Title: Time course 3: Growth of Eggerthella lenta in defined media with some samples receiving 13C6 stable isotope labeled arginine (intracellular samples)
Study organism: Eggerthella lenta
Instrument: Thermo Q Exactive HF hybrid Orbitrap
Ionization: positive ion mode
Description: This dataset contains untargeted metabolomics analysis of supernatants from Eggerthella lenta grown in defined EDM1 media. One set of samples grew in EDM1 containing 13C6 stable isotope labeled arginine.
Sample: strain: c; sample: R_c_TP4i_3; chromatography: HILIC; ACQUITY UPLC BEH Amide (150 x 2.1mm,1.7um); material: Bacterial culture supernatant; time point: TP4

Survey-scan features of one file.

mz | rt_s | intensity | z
231.1302 | 471 | 6.1e4 | -
196.1782 | 471 | 1.4e5 | -
198.1959 | 471 | 5.6e4 | -
118.0699 | 471 | 4.6e4 | -
178.0354 | 471 | 3.6e4 | -
148.0969 | 472 | 4.6e5 | 1
92.0370 | 472 | 2.1e5 | -
124.0871 | 472 | 1.5e5 | -
143.0897 | 472 | 3.6e4 | -
214.1445 | 473 | 2.6e5 | -
198.1767 | 473 | 2.3e5 | -
215.1045 | 473 | 9.0e4 | -
171.1856 | 473 | 1.7e5 | -
158.0348 | 473 | 4.5e4 | -
114.0915 | 474 | 3.1e5 | -
196.1804 | 474 | 1.6e5 | -
142.9482 | 474 | 1.2e5 | -
196.1561 | 474 | 8.2e4 | -
196.1873 | 474 | 5.1e4 | -
155.1544 | 474 | 3.7e4 | -
189.1349 | 474 | 4.4e5 | 1
219.0482 | 474 | 6.1e4 | -
215.0763 | 474 | 4.6e4 | -
159.0267 | 474 | 4.3e4 | -
239.1496 | 474 | 4.2e4 | -
74.1012 | 474 | 4.2e4 | -
214.3123 | 474 | 4.1e4 | -
215.0357 | 474 | 3.9e4 | -
231.0908 | 474 | 3.8e4 | -
60.0446 | 475 | 2.5e5 | -
216.0808 | 475 | 9.9e4 | -
198.1962 | 475 | 7.1e4 | -
196.1521 | 475 | 7.1e4 | -
115.1231 | 476 | 1.8e5 | -
209.9460 | 476 | 5.6e4 | -
177.0871 | 476 | 5.6e4 | -
139.0502 | 476 | 4.1e4 | -
218.2121 | 476 | 3.7e4 | -
90.0551 | 476 | 3.4e5 | -
70.0653 | 476 | 3.2e5 | -
120.1035 | 476 | 2.9e5 | -
95.0492 | 476 | 2.4e5 | -
198.1770 | 476 | 2.2e5 | -
196.1616 | 476 | 2.1e5 | -
100.1122 | 476 | 1.5e5 | -
90.9768 | 476 | 1.4e5 | -
231.1108 | 476 | 1.3e5 | -
107.9669 | 476 | 1.2e5 | -
168.9198 | 476 | 3.7e4 | -
213.9682 | 477 | 4.2e4 | -
239.1062 | 477 | 3.8e4 | -
214.0351 | 478 | 2.0e5 | -
98.0714 | 478 | 1.3e5 | -
214.2049 | 478 | 4.5e4 | -
232.1148 | 478 | 4.4e4 | -
196.1656 | 479 | 3.5e5 | -
88.0758 | 479 | 1.9e5 | -
214.1157 | 479 | 1.3e5 | -
214.0602 | 479 | 1.2e5 | -
139.0503 | 479 | 4.3e4 | -
118.0884 | 479 | 3.8e4 | -
228.2324 | 479 | 3.7e4 | -
158.1177 | 480 | 5.0e5 | -
60.0446 | 480 | 3.3e5 | -
214.0294 | 480 | 2.3e5 | -
92.0370 | 480 | 2.0e5 | -
150.0584 | 480 | 1.3e5 | -
214.1478 | 480 | 3.3e5 | -
105.0449 | 480 | 1.7e5 | -
134.0602 | 480 | 1.2e5 | -
241.2282 | 480 | 4.6e4 | -
159.0266 | 480 | 4.5e4 | -
180.9897 | 480 | 4.5e4 | -
214.0705 | 481 | 3.3e5 | 1
198.1814 | 481 | 1.2e5 | -
150.1127 | 481 | 5.1e4 | -
90.0551 | 482 | 5.3e5 | -
189.1233 | 482 | 7.2e4 | -
196.1886 | 482 | 3.7e4 | -
217.1295 | 482 | 5.7e5 | -
111.0918 | 482 | 2.2e5 | -
134.0190 | 482 | 4.5e4 | -
70.0653 | 483 | 3.0e5 | -
73.0761 | 483 | 1.5e5 | -
215.0807 | 483 | 8.0e4 | -
78.0423 | 483 | 4.7e4 | -
75.0999 | 484 | 4.7e5 | -
200.0744 | 484 | 4.7e4 | -
92.0370 | 484 | 1.6e5 | -
139.0500 | 485 | 3.9e4 | -
214.0501 | 485 | 9.1e4 | -
197.1660 | 485 | 4.9e4 | -
121.9663 | 485 | 4.4e4 | -
101.1074 | 486 | 2.5e5 | -
196.1185 | 486 | 5.9e4 | -
314.8504 | 486 | 4.3e4 | -
193.9299 | 486 | 3.8e4 | -
113.9638 | 487 | 7.8e4 | -
287.8890 | 487 | 5.0e4 | -
199.9754 | 487 | 4.7e4 | -
60.0446 | 488 | 3.1e5 | -
196.1522 | 488 | 6.8e4 | -
172.9566 | 488 | 4.5e4 | -
215.0772 | 488 | 4.2e4 | -
111.0918 | 488 | 2.9e5 | -
101.1074 | 488 | 2.8e5 | -
142.0039 | 488 | 1.6e5 | -
159.9694 | 488 | 1.1e5 | -
197.1681 | 488 | 1.1e5 | -
231.1030 | 488 | 7.1e4 | -
196.2201 | 488 | 6.7e4 | -
214.0394 | 488 | 5.9e4 | -
159.0267 | 488 | 5.0e4 | -
139.9634 | 488 | 4.8e4 | -
75.0999 | 489 | 4.2e5 | -
119.0856 | 489 | 7.1e4 | -
220.8916 | 489 | 3.9e4 | -
190.1230 | 489 | 3.7e4 | -
214.1507 | 490 | 2.0e5 | -
102.1278 | 490 | 1.7e5 | -
100.1122 | 490 | 1.6e5 | -
129.1023 | 490 | 1.6e5 | -
241.9725 | 490 | 1.2e5 | -
196.1840 | 490 | 7.7e4 | -
241.1004 | 491 | 2.5e5 | -
122.0813 | 491 | 2.1e5 | -
136.0620 | 491 | 1.4e5 | -
114.0664 | 491 | 1.3e5 | -
219.9910 | 491 | 1.2e5 | -
189.1234 | 491 | 1.2e5 | -
214.1192 | 491 | 1.1e5 | -
199.0696 | 491 | 9.1e4 | -
129.0659 | 491 | 7.4e4 | -
214.1294 | 491 | 7.0e4 | -
76.0394 | 491 | 4.6e4 | -
214.2049 | 491 | 4.6e4 | -
392.9683 | 491 | 4.0e4 | -
84.0444 | 491 | 2.0e5 | -
146.0272 | 491 | 1.0e5 | -
214.9776 | 491 | 9.3e4 | -
163.0537 | 491 | 7.3e4 | -
304.9577 | 491 | 5.2e4 | -
139.0504 | 491 | 5.0e4 | -
176.1033 | 491 | 4.9e4 | -
156.0769 | 491 | 4.5e4 | -
391.0203 | 491 | 4.5e4 | -
75.0999 | 492 | 4.9e5 | -
434.0836 | 492 | 2.9e5 | 1
412.1016 | 492 | 2.6e5 | 1
293.0434 | 492 | 2.3e5 | -
315.0252 | 492 | 2.0e5 | -
197.0897 | 492 | 1.9e5 | -
249.0170 | 492 | 1.6e5 | -
456.0657 | 492 | 1.3e5 | -
204.9908 | 492 | 1.2e5 | -
112.0870 | 492 | 1.2e5 | -
411.0939 | 492 | 1.1e5 | -
305.0700 | 492 | 8.7e4 | -
433.0757 | 492 | 7.7e4 | -
333.1484 | 492 | 4.8e4 | -
95.0604 | 492 | 4.5e4 | -
343.2123 | 492 | 4.3e4 | -
282.9755 | 492 | 3.7e4 | -
434.9847 | 492 | 3.6e4 | -
60.0446 | 493 | 3.1e5 | -
70.0653 | 493 | 2.9e5 | -
92.0369 | 493 | 1.6e5 | -
133.0973 | 493 | 1.3e5 | -
216.0809 | 493 | 1.0e5 | -
175.1192 | 493 | 9.7e4 | -
585.0796 | 493 | 6.1e4 | -
607.0618 | 493 | 6.0e4 | 1
164.0296 | 493 | 5.2e5 | 1
173.0921 | 493 | 4.5e4 | -
198.0849 | 493 | 3.7e4 | -
184.0720 | 494 | 6.3e4 | -
209.9619 | 494 | 3.6e4 | -
150.0585 | 494 | 1.7e5 | -
124.0871 | 494 | 1.4e5 | -
214.0440 | 494 | 4.1e4 | -
130.0976 | 494 | 3.8e4 | -
121.0874 | 494 | 3.7e4 | -
233.1067 | 495 | 2.3e5 | -
88.0758 | 495 | 2.1e5 | -
214.0354 | 495 | 2.1e5 | -
100.1122 | 495 | 1.7e5 | -
105.0449 | 495 | 1.6e5 | -
214.9720 | 495 | 1.4e5 | -
214.0564 | 495 | 7.9e4 | -
214.1335 | 495 | 5.5e4 | -
182.1905 | 495 | 4.0e4 | -
196.1805 | 496 | 1.6e5 | -
241.9722 | 496 | 1.3e5 | -
215.1052 | 496 | 1.0e5 | -
198.1958 | 496 | 6.3e4 | -
214.2116 | 496 | 4.8e4 | -
161.0923 | 496 | 1.3e5 | -
214.9776 | 496 | 9.4e4 | -
214.0397 | 496 | 4.9e4 | -
263.9548 | 496 | 4.5e4 | -
